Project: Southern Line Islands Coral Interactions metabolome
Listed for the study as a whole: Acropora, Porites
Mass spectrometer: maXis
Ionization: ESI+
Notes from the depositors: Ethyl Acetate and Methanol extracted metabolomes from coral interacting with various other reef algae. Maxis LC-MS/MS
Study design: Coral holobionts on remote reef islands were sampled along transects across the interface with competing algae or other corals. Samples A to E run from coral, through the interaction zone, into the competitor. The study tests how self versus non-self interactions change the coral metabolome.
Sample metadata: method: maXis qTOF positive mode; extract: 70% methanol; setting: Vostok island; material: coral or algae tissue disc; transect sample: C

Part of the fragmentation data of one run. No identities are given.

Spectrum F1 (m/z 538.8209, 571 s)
msms = [(538.8245, 100), (537.0811, 8), (536.8421, 89), (536.6643, 7), (520.8000, 14), (495.4755, 14), (473.6942, 9), (470.9645, 9), (419.4246, 8), (415.9059, 7), (358.3135, 8), (347.3885, 8), (319.1817, 8), (311.3078, 7), (277.2745, 9), (269.2625, 7), (263.3055, 9), (227.0516, 9), (201.0365, 11), (193.2077, 9), (186.1354, 7), (181.1587, 7), (175.2152, 7), (165.1925, 7), (153.1876, 8), (141.1078, 9), (122.1474, 9), (119.1348, 7)]

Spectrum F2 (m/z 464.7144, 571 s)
msms = [(464.7162, 100), (462.9556, 9), (462.5634, 9), (462.4846, 8), (427.4402, 8), (407.4410, 8), (405.4541, 10), (402.4701, 8), (398.4788, 7), (377.4312, 9), (365.3712, 8), (284.3255, 7), (276.3174, 8), (247.2708, 8), (239.1988, 7), (225.2108, 10), (223.2227, 7), (223.1544, 8), (207.1487, 8), (192.2157, 8), (192.1964, 10), (187.1116, 7), (181.1627, 8), (179.1443, 10), (149.1934, 8), (123.1283, 9), (111.1360, 10), (111.1242, 9)]

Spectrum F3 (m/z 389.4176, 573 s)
msms = [(389.4192, 100), (387.3999, 24), (387.3134, 11), (363.4030, 9), (359.3618, 9), (333.3066, 17), (333.0959, 14), (330.3370, 9), (329.3036, 8), (307.2158, 13), (302.3058, 11), (291.2816, 11), (267.2640, 10), (261.2583, 9), (251.2223, 10), (250.2641, 12), (235.2738, 18), (229.0565, 12), (203.2056, 12), (187.1470, 14), (187.1198, 8), (184.9668, 10), (182.9689, 8), (176.1518, 9), (175.0782, 10), (123.1151, 11), (111.0493, 10), (105.1140, 13)]

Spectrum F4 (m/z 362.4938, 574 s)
msms = [(345.3807, 16), (345.3326, 21), (335.3666, 18), (307.2821, 12), (305.3382, 24), (304.3165, 26), (300.2053, 24), (275.2824, 19), (275.2140, 16), (268.2085, 26), (261.2618, 19), (251.2696, 21), (237.2074, 19), (236.2335, 19), (227.0426, 21), (219.1818, 30), (212.2273, 23), (199.2385, 18), (193.1662, 25), (179.2216, 36), (176.1835, 17), (159.0294, 100), (157.1922, 24), (123.0268, 20), (121.1507, 12), (121.1069, 9), (109.1468, 22), (105.1108, 13)]

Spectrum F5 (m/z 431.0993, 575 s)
msms = [(429.5155, 100), (429.4499, 80), (387.4388, 60), (387.4075, 60), (373.3813, 63), (371.3614, 63), (365.3445, 60), (362.4284, 65), (349.3613, 70), (347.3366, 60), (333.3066, 63), (331.3472, 65), (329.2310, 62), (317.2631, 62), (313.3551, 72), (299.2852, 65), (291.2715, 78), (263.1893, 72), (261.2585, 60), (249.2135, 70), (231.1974, 60), (227.0467, 70), (221.2021, 70), (183.1844, 70), (160.0371, 62), (159.0287, 90), (137.1541, 60), (132.0141, 83)]

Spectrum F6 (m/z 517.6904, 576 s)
msms = [(517.6829, 100), (515.7626, 28), (515.6685, 73), (515.6036, 26), (515.5632, 29), (515.5205, 29), (514.7568, 24), (447.5353, 19), (377.3423, 18), (369.3044, 18), (361.4289, 18), (346.3987, 22), (335.2901, 19), (307.3240, 20), (296.2745, 18), (295.3246, 18), (250.2495, 39), (246.1842, 18), (243.0368, 19), (233.2388, 21), (207.1601, 18), (205.1624, 19), (185.1970, 20), (176.0250, 18), (163.1420, 34), (137.0958, 19), (130.9187, 21), (108.0907, 24)]

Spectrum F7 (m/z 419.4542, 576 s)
msms = [(419.4512, 100), (417.4788, 13), (417.4490, 22), (417.4108, 16), (401.4762, 14), (377.4506, 15), (375.3112, 13), (363.3233, 12), (359.3920, 12), (357.3873, 12), (352.4001, 19), (350.3777, 12), (337.3818, 12), (309.3337, 13), (293.2669, 18), (275.2883, 16), (265.1757, 13), (261.7156, 15), (237.2441, 13), (227.1986, 15), (195.1799, 12), (194.2494, 12), (177.1677, 15), (165.1004, 13), (150.1236, 19), (149.1569, 13), (149.0902, 16), (137.1541, 16)]

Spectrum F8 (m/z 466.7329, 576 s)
msms = [(464.7254, 100), (464.5203, 28), (427.5003, 22), (421.8683, 23), (405.4889, 23), (363.3820, 22), (343.1442, 20), (293.3655, 19), (263.2353, 22), (253.2494, 21), (239.2356, 23), (239.1925, 21), (227.0581, 20), (205.8533, 19), (172.1905, 22), (165.1950, 44), (142.1451, 23), (138.1604, 25), (133.0542, 24), (128.9603, 21), (97.1079, 21), (95.1272, 26)]

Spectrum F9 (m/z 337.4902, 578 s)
msms = [(335.3681, 20), (335.3317, 50), (335.3025, 57), (309.2719, 52), (291.8911, 90), (278.2176, 43), (277.2754, 100), (274.8446, 63), (263.2127, 42), (249.2205, 67), (247.1571, 38), (236.2371, 45), (224.1967, 62), (219.1911, 68), (216.1282, 25), (216.1077, 28), (215.2629, 68), (209.1737, 50), (199.1573, 53), (181.1722, 57), (155.1350, 42), (152.1742, 20), (135.1783, 67), (121.1526, 77), (121.1373, 63), (111.1307, 60), (107.1301, 67), (45.9915, 33)]

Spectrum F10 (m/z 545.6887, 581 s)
msms = [(543.7003, 84), (543.6599, 100), (543.6235, 75), (543.5818, 40), (543.5453, 62), (543.0623, 35), (528.6704, 36), (527.7172, 31), (527.6592, 67), (513.4933, 36), (513.0198, 33), (487.4794, 35), (481.4877, 34), (444.5411, 34), (433.4645, 34), (431.0931, 33), (417.3921, 38), (413.4083, 33), (405.3978, 37), (389.4077, 57), (247.2294, 56), (193.1565, 32), (184.1489, 32), (179.1885, 32), (177.1586, 30), (137.1139, 30), (133.0402, 35), (92.0372, 39)]

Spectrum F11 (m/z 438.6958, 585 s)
msms = [(438.6989, 100), (436.3129, 10), (406.8905, 13), (403.6887, 9), (379.3824, 10), (374.3397, 10), (371.3349, 13), (339.1714, 9), (336.4094, 11), (312.2913, 12), (307.3687, 12), (283.2484, 9), (279.2760, 8), (275.3315, 11), (270.1443, 8), (259.1963, 9), (237.2126, 9), (209.2156, 10), (199.1814, 9), (195.1844, 8), (190.2082, 9), (179.9408, 9), (177.1693, 12), (163.1842, 10), (159.1111, 9), (154.1217, 11), (137.1158, 9), (98.9599, 9)]

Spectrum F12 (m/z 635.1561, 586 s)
msms = [(632.7642, 25), (632.6920, 16), (599.6382, 12), (582.8392, 17), (512.5352, 14), (505.5608, 13), (483.5881, 15), (472.6724, 14), (469.4797, 14), (466.7407, 25), (453.5050, 14), (431.1093, 28), (363.0864, 53), (351.4026, 14), (338.0177, 16), (331.2964, 13), (293.3160, 13), (273.8176, 14), (263.3047, 16), (261.2224, 25), (244.0673, 12), (228.0591, 13), (227.0544, 100), (164.1544, 17), (159.0354, 17), (109.1434, 17)]

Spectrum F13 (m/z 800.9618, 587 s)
msms = [(800.9662, 100), (765.8665, 14), (562.7129, 15), (525.0573, 13), (510.7825, 12), (489.1148, 15), (476.5708, 14), (467.7522, 18), (466.7973, 15), (466.7443, 95), (466.5688, 14), (449.5419, 13), (449.3900, 14), (433.5192, 12), (431.1064, 17), (405.3701, 12), (381.0668, 12), (349.4315, 14), (349.3385, 12), (335.2531, 13), (271.2676, 12), (251.2372, 13), (250.2349, 13), (248.2364, 13), (233.2744, 12), (227.0548, 22), (136.1711, 14), (133.0442, 12)]

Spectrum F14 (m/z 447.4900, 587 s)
msms = [(447.4919, 100), (445.5269, 37), (445.4742, 23), (433.4446, 14), (388.3441, 17), (387.4659, 19), (385.3296, 16), (382.0000, 13), (375.3957, 14), (365.3213, 15), (317.2530, 14), (312.3054, 14), (309.1825, 13), (305.3515, 13), (295.3136, 13), (289.3308, 15), (261.2674, 16), (244.0489, 13), (235.2271, 13), (233.2135, 15), (221.2101, 13), (189.0652, 23), (179.1380, 17), (179.0687, 13), (178.1749, 18), (177.1681, 13), (129.0115, 13), (107.1274, 13)]

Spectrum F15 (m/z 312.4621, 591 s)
msms = [(281.0058, 67), (257.2332, 22), (232.8559, 6), (227.0816, 44), (226.2275, 47), (221.1755, 41), (217.1913, 30), (216.1161, 35), (212.1983, 63), (189.1346, 56), (185.9643, 35), (181.1695, 41), (179.2163, 46), (175.1045, 36), (173.1844, 30), (153.1310, 40), (137.1541, 43), (133.1578, 20), (98.1376, 100)]

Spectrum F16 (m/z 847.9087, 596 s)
msms = [(847.9193, 22), (845.0537, 8), (801.7844, 9), (553.5427, 10), (550.8766, 8), (543.5291, 9), (511.8142, 8), (482.7466, 14), (469.7456, 9), (468.7474, 10), (467.7418, 25), (466.7401, 100), (457.0472, 10), (442.2244, 8), (440.0588, 9), (439.3535, 10), (430.2803, 10), (317.2501, 10), (293.2758, 9), (280.3022, 9), (271.0870, 10), (243.0275, 9), (227.0528, 16), (217.0124, 8), (205.1225, 12), (159.0305, 15), (157.1847, 10), (109.1508, 10)]

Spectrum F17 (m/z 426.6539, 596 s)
msms = [(426.6599, 100), (424.6843, 14), (409.6779, 10), (395.3817, 13), (361.3493, 13), (302.2713, 13), (292.2098, 10), (289.1894, 11), (284.2651, 12), (283.0147, 11), (279.2002, 11), (255.2768, 10), (252.2803, 13), (251.2276, 12), (226.2545, 10), (223.1990, 14), (197.2012, 10), (181.1588, 11), (179.1816, 12), (174.1261, 10), (159.0325, 23), (155.1748, 11), (141.1551, 14), (139.1333, 11), (139.1004, 14), (125.1086, 13), (123.1306, 13), (107.1347, 11)]

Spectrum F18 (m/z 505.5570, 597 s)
msms = [(505.5535, 100), (503.7529, 38), (503.6149, 40), (503.5992, 31), (503.5877, 24), (503.5117, 22), (472.4514, 15), (409.9963, 22), (403.4971, 15), (371.3203, 22), (361.4110, 14), (361.1301, 15), (347.3344, 15), (337.3931, 15), (301.3036, 14), (301.2344, 17), (291.2924, 19), (289.3016, 16), (280.2394, 17), (237.2134, 16), (237.1682, 14), (185.1924, 15), (184.9650, 18), (172.1835, 18), (155.1683, 25), (143.1543, 17), (123.0926, 16), (111.1279, 17)]

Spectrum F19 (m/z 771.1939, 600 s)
msms = [(768.8765, 24), (673.8065, 19), (605.6206, 19), (599.7471, 18), (567.1009, 34), (521.3592, 18), (467.7224, 22), (466.7151, 46), (465.4735, 19), (435.4124, 23), (435.0138, 20), (431.0824, 47), (429.2871, 20), (363.0714, 55), (360.3008, 18), (353.3002, 18), (321.3723, 27), (305.2932, 23), (295.0548, 20), (247.1954, 20), (227.2634, 22), (227.0401, 100), (221.2129, 25), (219.8945, 20), (214.8062, 19), (205.2387, 18), (163.1347, 20), (122.1463, 19)]

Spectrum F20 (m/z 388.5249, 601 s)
msms = [(373.3756, 63), (373.3410, 68), (345.3864, 66), (344.3609, 68), (331.3430, 68), (318.3364, 100), (317.3360, 97), (303.3441, 66), (301.2964, 66), (262.2665, 65), (259.2163, 71), (248.8587, 68), (245.0707, 63), (237.2047, 66), (234.2191, 74), (223.1907, 86), (221.2057, 66), (215.2224, 66), (209.1944, 72), (204.1866, 69), (191.1395, 66), (189.2426, 80), (161.1590, 75), (155.1269, 69), (140.1325, 78), (121.1462, 68), (111.0871, 68), (106.1359, 69)]

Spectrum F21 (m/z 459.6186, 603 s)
msms = [(457.5579, 54), (457.5185, 100), (457.4850, 65), (443.5435, 61), (437.1737, 53), (413.3805, 48), (403.4009, 67), (401.4393, 72), (390.4339, 51), (375.4076, 54), (363.3385, 58), (346.3951, 55), (320.0467, 54), (317.2964, 54), (313.3307, 48), (291.2820, 54), (287.2804, 48), (281.2465, 52), (263.1995, 61), (249.2958, 66), (198.1338, 48), (197.2327, 63), (191.1486, 66), (175.2213, 70), (151.1456, 48), (137.1480, 51), (123.0917, 53), (111.0901, 49)]

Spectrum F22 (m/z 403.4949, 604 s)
msms = [(401.4739, 56), (401.3752, 59), (389.0964, 56), (359.4397, 65), (359.3793, 100), (347.3317, 55), (345.3498, 61), (331.4039, 58), (331.3733, 59), (315.3267, 56), (297.2902, 83), (287.2542, 65), (263.2367, 68), (235.2333, 76), (233.2136, 65), (224.9949, 76), (199.2153, 56), (194.1710, 64), (191.1512, 56), (186.1944, 56), (175.1697, 53), (172.1872, 58), (159.0312, 53), (151.0414, 53), (130.0405, 53), (123.0913, 65), (109.1441, 67), (104.1210, 68)]

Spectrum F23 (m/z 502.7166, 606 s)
msms = [(485.5912, 86), (445.5221, 58), (442.5167, 62), (441.5215, 100), (441.4692, 60), (435.4978, 55), (433.4026, 64), (427.4972, 63), (417.4819, 63), (389.3490, 59), (388.4698, 70), (343.3457, 73), (334.3435, 56), (319.3565, 90), (317.3286, 56), (315.2896, 69), (307.3386, 69), (296.3044, 55), (296.2805, 55), (242.8363, 63), (233.2157, 69), (206.2173, 64), (193.1622, 60), (182.9679, 55), (167.1442, 63), (159.0300, 58), (149.1952, 74), (123.0905, 85)]

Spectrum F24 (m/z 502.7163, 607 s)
msms = [(500.7318, 100), (500.6694, 81), (500.5894, 51), (500.5511, 66), (499.6746, 60), (459.4785, 53), (457.4728, 59), (441.5199, 77), (415.4824, 78), (414.8538, 68), (337.2604, 61), (331.3682, 54), (304.2118, 71), (301.3026, 55), (300.0428, 54), (299.0413, 59), (291.3560, 71), (291.3161, 82), (291.2371, 53), (277.2444, 52), (249.2794, 52), (219.1896, 56), (215.1867, 58), (207.2147, 52), (161.0366, 52), (133.1210, 58), (118.1165, 56)]

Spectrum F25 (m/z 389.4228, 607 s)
msms = [(387.4205, 100), (387.4048, 59), (387.3892, 54), (374.3544, 61), (373.3230, 51), (346.3127, 49), (343.3299, 49), (341.3485, 55), (333.3277, 71), (317.3275, 54), (303.2682, 53), (278.3425, 54), (277.2628, 49), (251.2348, 63), (247.2627, 50), (242.9406, 50), (235.2014, 58), (230.2299, 55), (221.2081, 54), (207.1775, 53), (207.1546, 71), (184.9644, 57), (177.1640, 65), (164.0182, 68), (151.1355, 50), (138.0887, 47), (125.1471, 62), (121.8359, 59)]

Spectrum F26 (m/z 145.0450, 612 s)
msms = [(134.0168, 77), (132.1273, 29), (132.0183, 56), (124.1474, 30), (124.0176, 39), (122.0179, 100), (105.9969, 56), (104.0016, 68)]

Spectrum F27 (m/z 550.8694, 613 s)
msms = [(548.5603, 45), (534.7958, 66), (532.7516, 45), (531.6450, 53), (496.7905, 48), (494.7921, 95), (493.7746, 58), (493.4864, 55), (483.5875, 54), (311.2927, 48), (307.2985, 56), (307.2078, 51), (303.2919, 48), (263.2430, 52), (251.2347, 44), (221.2453, 51), (207.1882, 46), (203.1788, 63), (191.0654, 45), (150.1516, 49), (149.1581, 49), (141.0191, 46), (137.1622, 67), (135.1392, 44), (135.0606, 48), (121.1539, 100), (113.1110, 47), (108.0233, 44)]

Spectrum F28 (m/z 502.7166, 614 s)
msms = [(502.7191, 100), (500.7815, 42), (500.5863, 36), (499.4372, 33), (457.4920, 38), (444.5180, 34), (437.4216, 33), (430.0062, 49), (413.3831, 34), (389.4100, 38), (387.4215, 36), (322.1062, 34), (301.1942, 34), (279.2783, 33), (278.2747, 38), (275.2877, 34), (273.2570, 32), (223.1973, 42), (217.1369, 32), (204.1243, 32), (190.2130, 33), (162.1428, 42), (159.0270, 33), (143.1470, 35), (124.1405, 35), (108.0106, 40)]

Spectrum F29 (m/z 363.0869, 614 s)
msms = [(361.4295, 100), (361.3987, 74), (361.3211, 25), (347.3423, 19), (345.4086, 16), (329.3629, 12), (318.3164, 13), (305.3523, 12), (305.3087, 12), (304.3599, 13), (303.2497, 23), (277.3026, 14), (260.2861, 14), (257.2635, 13), (249.1804, 12), (240.2935, 12), (239.2641, 16), (235.2403, 12), (227.0553, 20), (206.2084, 13), (190.1828, 12), (181.2027, 13), (164.1513, 13), (159.0344, 59), (158.9373, 15), (136.1474, 14), (127.9258, 18), (123.1321, 26)]

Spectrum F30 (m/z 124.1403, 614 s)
msms = [(122.1471, 42), (121.1407, 59), (120.1326, 33), (108.1161, 15), (107.1176, 100), (106.1106, 86), (92.1028, 33)]

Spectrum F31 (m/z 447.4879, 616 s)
msms = [(447.4837, 100), (445.6925, 8), (445.5415, 25), (445.4643, 42), (440.9943, 8), (432.9929, 9), (361.3986, 8), (339.3958, 10), (321.3870, 8), (315.3565, 8), (311.2800, 9), (307.2929, 8), (277.2650, 8), (256.2642, 9), (243.2050, 8), (235.2304, 10), (221.2058, 9), (219.2326, 9), (208.8403, 10), (205.2088, 8), (181.1998, 9), (176.0786, 8), (175.1106, 10), (159.0302, 13), (151.1334, 8), (135.1599, 9), (113.1069, 8), (106.9956, 11)]

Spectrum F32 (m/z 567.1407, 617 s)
msms = [(565.5836, 21), (565.4946, 6), (565.0674, 7), (564.8761, 13), (564.8348, 10), (564.6483, 7), (564.6147, 15), (549.8098, 10), (548.8000, 13), (521.7901, 6), (513.6922, 7), (507.2029, 8), (431.0936, 7), (378.3875, 6), (377.3196, 6), (363.1419, 6), (363.0751, 28), (354.4103, 6), (320.9920, 6), (295.0603, 20), (272.3007, 7), (265.2782, 9), (264.2709, 7), (227.0438, 100), (227.0089, 6), (159.0294, 6), (141.1793, 6), (97.1016, 12)]

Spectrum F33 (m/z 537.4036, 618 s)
msms = [(535.5566, 14), (535.5310, 11), (534.6301, 12), (493.7528, 15), (492.7469, 43), (418.2090, 15), (417.2308, 12), (417.1981, 11), (416.2069, 12), (415.2011, 31), (361.1690, 14), (359.1685, 19), (345.1183, 13), (328.0968, 12), (327.0984, 21), (301.1769, 21), (300.1784, 28), (299.1804, 100), (283.1624, 16), (282.1670, 14), (281.1632, 82), (239.1861, 18), (225.1333, 20), (223.1516, 14), (221.1714, 17), (150.1037, 12), (149.1021, 36), (147.1231, 24)]

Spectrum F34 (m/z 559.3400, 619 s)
msms = [(557.7052, 100), (557.6431, 27), (557.5984, 43), (556.7823, 27), (526.5606, 25), (518.4483, 23), (500.6570, 34), (499.4966, 24), (485.4924, 25), (425.3231, 23), (416.3848, 26), (368.0783, 24), (362.4482, 24), (357.3806, 39), (353.2647, 23), (347.4008, 25), (333.4097, 25), (316.3160, 36), (281.2383, 29), (276.2437, 26), (265.2463, 32), (254.2596, 30), (233.0046, 27), (227.0449, 33), (223.2169, 23), (170.1187, 22), (165.1143, 23), (117.1355, 38)]

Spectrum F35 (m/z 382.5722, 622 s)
msms = [(380.4068, 52), (348.2385, 81), (344.3825, 53), (343.3711, 63), (343.2531, 52), (342.3612, 56), (341.2646, 56), (335.3482, 52), (317.3457, 48), (311.2550, 77), (309.3091, 89), (295.1979, 61), (287.2462, 47), (245.2440, 65), (227.0485, 53), (223.1870, 52), (210.1734, 56), (199.2075, 42), (197.1787, 76), (187.2259, 63), (161.1119, 60), (153.1235, 69), (131.0621, 60), (128.1660, 100), (123.0930, 63), (119.1326, 69), (97.1025, 45), (92.0182, 73)]

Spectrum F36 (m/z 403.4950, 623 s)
msms = [(403.4903, 100), (401.3715, 74), (387.4348, 56), (385.4001, 65), (384.6580, 51), (361.3945, 51), (361.3529, 58), (347.4144, 44), (345.3842, 51), (345.3287, 56), (341.4006, 69), (320.2778, 47), (314.2753, 55), (301.3513, 49), (289.2976, 43), (286.3327, 43), (278.2729, 44), (237.2471, 60), (221.2227, 58), (217.2411, 58), (194.1716, 64), (193.1661, 44), (175.1466, 47), (163.1405, 43), (158.1744, 55), (141.1787, 44), (133.0429, 51), (123.0905, 48)]

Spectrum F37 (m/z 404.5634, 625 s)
msms = [(402.4669, 80), (389.4717, 66), (368.4144, 66), (361.4257, 100), (337.3307, 77), (315.3532, 79), (315.3285, 73), (308.3723, 66), (297.3056, 62), (287.2603, 64), (277.2850, 68), (271.0985, 64), (261.2591, 93), (248.2095, 75), (237.2538, 100), (235.2438, 68), (220.2001, 62), (219.2269, 64), (213.2060, 75), (193.1676, 71), (191.1460, 70), (179.1470, 62), (166.2023, 64), (149.1645, 73), (135.1523, 68), (135.0598, 75), (134.1199, 73), (123.0910, 91)]

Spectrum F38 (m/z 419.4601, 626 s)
msms = [(419.4579, 100), (417.4695, 30), (417.4358, 28), (417.4170, 22), (376.3229, 18), (363.4037, 13), (360.4198, 16), (359.3776, 17), (345.3481, 12), (335.3235, 12), (333.3073, 23), (329.3219, 12), (319.1503, 12), (317.3571, 14), (307.2967, 15), (289.3490, 15), (263.2479, 13), (236.2401, 15), (235.1949, 13), (221.2085, 15), (217.1419, 14), (195.1914, 15), (163.1779, 14), (153.1189, 23), (135.1384, 14), (122.1191, 15), (111.1313, 13), (91.0187, 12)]

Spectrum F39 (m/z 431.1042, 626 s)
msms = [(429.5038, 33), (429.4242, 29), (412.4426, 23), (387.4547, 21), (371.4019, 20), (368.2878, 20), (367.4022, 21), (364.3600, 19), (351.2466, 21), (345.4203, 23), (333.3904, 19), (319.3277, 31), (315.3457, 22), (315.3033, 19), (293.3134, 20), (291.3192, 20), (291.2648, 18), (288.3270, 19), (261.2591, 18), (227.0492, 52), (201.1707, 19), (193.1663, 19), (191.1631, 26), (176.2259, 22), (164.9906, 24), (159.0318, 100), (151.1767, 21), (125.1577, 22)]

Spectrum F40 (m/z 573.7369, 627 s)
msms = [(573.7410, 22), (572.1743, 9), (571.7567, 100), (571.6817, 15), (571.6663, 12), (570.7451, 9), (570.6505, 9), (541.5219, 10), (536.4857, 11), (529.7015, 9), (519.4531, 11), (514.6967, 8), (513.6994, 9), (464.5132, 11), (445.5334, 8), (403.4053, 10), (393.3817, 10), (325.1339, 10), (317.3637, 8), (291.3294, 10), (264.2885, 9), (192.1689, 9), (181.1455, 8), (161.0792, 9), (159.0340, 19), (137.1542, 9), (123.0953, 8), (94.1055, 13)]

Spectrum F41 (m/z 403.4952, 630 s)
msms = [(403.4901, 100), (401.4732, 46), (401.4047, 45), (387.4279, 39), (360.3418, 42), (347.3190, 45), (345.3835, 42), (345.3548, 53), (343.3833, 41), (333.3112, 39), (318.3476, 44), (303.2556, 43), (291.3235, 42), (291.2725, 39), (275.2839, 50), (263.2292, 41), (251.2424, 50), (235.2262, 45), (183.1022, 43), (175.1479, 44), (172.2100, 45), (171.1381, 50), (169.1627, 48), (151.0971, 46), (150.1566, 46), (132.1343, 38), (123.0987, 42), (95.0862, 50)]

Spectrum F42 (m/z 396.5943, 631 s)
msms = [(394.4774, 68), (394.3588, 78), (378.2492, 71), (367.3158, 73), (341.3693, 71), (321.3563, 68), (320.2974, 93), (301.1424, 88), (285.3518, 76), (264.2738, 80), (260.2253, 70), (251.2681, 76), (235.2633, 70), (233.2526, 68), (223.1857, 78), (195.1958, 75), (191.1178, 75), (191.0683, 68), (185.1661, 93), (181.0586, 73), (163.1970, 73), (123.9905, 85), (123.1374, 78), (121.1522, 83), (113.0671, 78), (111.1262, 100), (102.1318, 78), (97.1098, 73)]

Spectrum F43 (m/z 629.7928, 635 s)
msms = [(628.2075, 52), (627.8007, 100), (627.7173, 48), (627.6442, 60), (626.6935, 56), (585.6160, 49), (584.6627, 49), (570.7314, 46), (569.7358, 66), (541.7825, 67), (541.7229, 46), (528.6769, 47), (518.6686, 49), (494.7778, 48), (445.4886, 46), (420.4827, 49), (419.5037, 57), (415.4732, 66), (373.3449, 51), (350.4279, 46), (273.1848, 48), (259.2725, 49), (249.2969, 49), (235.2322, 51), (227.0503, 87), (209.9905, 46), (175.1562, 48), (121.1172, 49)]

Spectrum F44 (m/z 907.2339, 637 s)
msms = [(907.2332, 11), (842.9569, 10), (779.1519, 9), (661.7567, 16), (653.6924, 9), (613.7710, 9), (568.1437, 9), (567.1382, 10), (534.6362, 11), (521.3936, 11), (515.2097, 10), (511.7861, 12), (499.1227, 18), (495.7856, 52), (494.7854, 100), (494.7381, 9), (433.0946, 9), (432.1125, 14), (431.1045, 81), (379.4130, 9), (368.3327, 9), (363.0783, 37), (335.4170, 10), (317.3203, 9), (273.2866, 10), (227.0485, 25), (161.8576, 13), (147.1554, 9)]

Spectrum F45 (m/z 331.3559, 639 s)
msms = [(329.4077, 33), (318.3179, 52), (315.3807, 75), (275.2630, 69), (273.2636, 41), (273.2226, 69), (264.2367, 39), (263.2734, 31), (263.2411, 67), (249.2231, 39), (233.2178, 62), (233.1965, 48), (207.2293, 72), (204.2088, 25), (200.1954, 47), (199.1800, 52), (193.1750, 83), (189.2117, 48), (188.0936, 67), (158.1651, 61), (128.1128, 58), (127.1638, 72), (124.1383, 64), (123.1379, 45), (121.1142, 59), (108.1267, 78), (105.1116, 69), (99.1282, 100)]

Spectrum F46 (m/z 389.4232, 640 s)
msms = [(387.4055, 100), (381.8441, 71), (371.1269, 72), (352.9117, 67), (350.9029, 72), (341.3342, 64), (335.3189, 59), (333.3099, 64), (330.8869, 57), (321.2687, 68), (319.3593, 84), (317.3162, 55), (316.3288, 55), (315.3418, 64), (287.2715, 58), (277.2049, 59), (275.2861, 68), (271.3373, 61), (265.7369, 58), (255.2674, 62), (247.2455, 74), (215.2207, 57), (196.2134, 64), (189.0634, 68), (179.1555, 62), (175.2105, 58), (153.1489, 57), (107.1272, 58)]

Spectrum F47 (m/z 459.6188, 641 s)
msms = [(457.5353, 63), (443.5146, 49), (405.4707, 51), (403.4451, 57), (402.4505, 46), (395.3619, 53), (331.3472, 53), (323.3381, 42), (317.3423, 44), (303.3659, 45), (291.3635, 43), (289.3350, 44), (277.3011, 48), (263.2894, 47), (231.9517, 45), (218.2164, 42), (207.1487, 49), (193.1662, 100), (191.1878, 53), (185.1374, 46), (175.1072, 43), (175.0124, 51), (174.2023, 42), (159.0333, 90), (150.1626, 47), (139.1733, 44), (137.1495, 77), (129.0080, 83)]

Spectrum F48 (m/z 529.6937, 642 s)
msms = [(529.6898, 100), (527.7771, 15), (527.6738, 26), (527.6447, 23), (527.5551, 19), (526.7697, 11), (497.7721, 12), (459.4163, 11), (419.4818, 12), (403.4411, 11), (401.4393, 13), (373.4626, 11), (329.2274, 11), (295.2687, 15), (289.2727, 11), (261.1975, 12), (231.2005, 11), (227.0426, 21), (220.2706, 12), (213.2086, 16), (195.1827, 12), (165.1674, 11), (142.1501, 14), (133.1217, 21), (123.1438, 12), (123.0952, 12), (108.0162, 13), (105.1170, 12)]

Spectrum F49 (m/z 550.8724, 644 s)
msms = [(550.8709, 100), (549.1324, 6), (548.5952, 10), (548.1123, 14), (547.7380, 7), (538.3580, 7), (524.8245, 7), (519.0638, 7), (494.7766, 10), (489.5242, 8), (488.6614, 6), (423.4824, 6), (385.3417, 8), (365.3408, 7), (333.2776, 7), (321.3047, 7), (299.2956, 7), (277.2792, 7), (237.2135, 7), (227.0498, 16), (220.1968, 8), (203.1545, 7), (203.0808, 6), (180.1502, 7), (159.0328, 6), (133.1418, 7), (115.1452, 7), (99.0244, 7)]

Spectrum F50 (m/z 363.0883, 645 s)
msms = [(361.4305, 100), (361.3956, 33), (361.3270, 26), (359.8563, 10), (342.6930, 10), (325.9203, 10), (314.8297, 9), (301.3066, 10), (301.2789, 27), (295.2768, 13), (295.2528, 12), (275.2828, 19), (251.2129, 11), (247.2003, 9), (231.2035, 10), (227.0521, 16), (225.1731, 16), (221.2347, 10), (209.1698, 10), (193.2133, 10), (193.1690, 13), (192.2019, 14), (181.1239, 9), (177.0565, 11), (159.0341, 64), (125.1510, 10), (123.1350, 15), (95.1277, 9)]

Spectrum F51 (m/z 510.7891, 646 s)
msms = [(510.7888, 73), (508.8094, 100), (508.5537, 20), (508.5073, 4), (507.7983, 5), (493.7646, 7), (492.7677, 8), (489.5242, 4), (443.5448, 5), (424.1831, 4), (419.2046, 4), (383.3438, 5), (208.2302, 5), (164.1886, 4)]
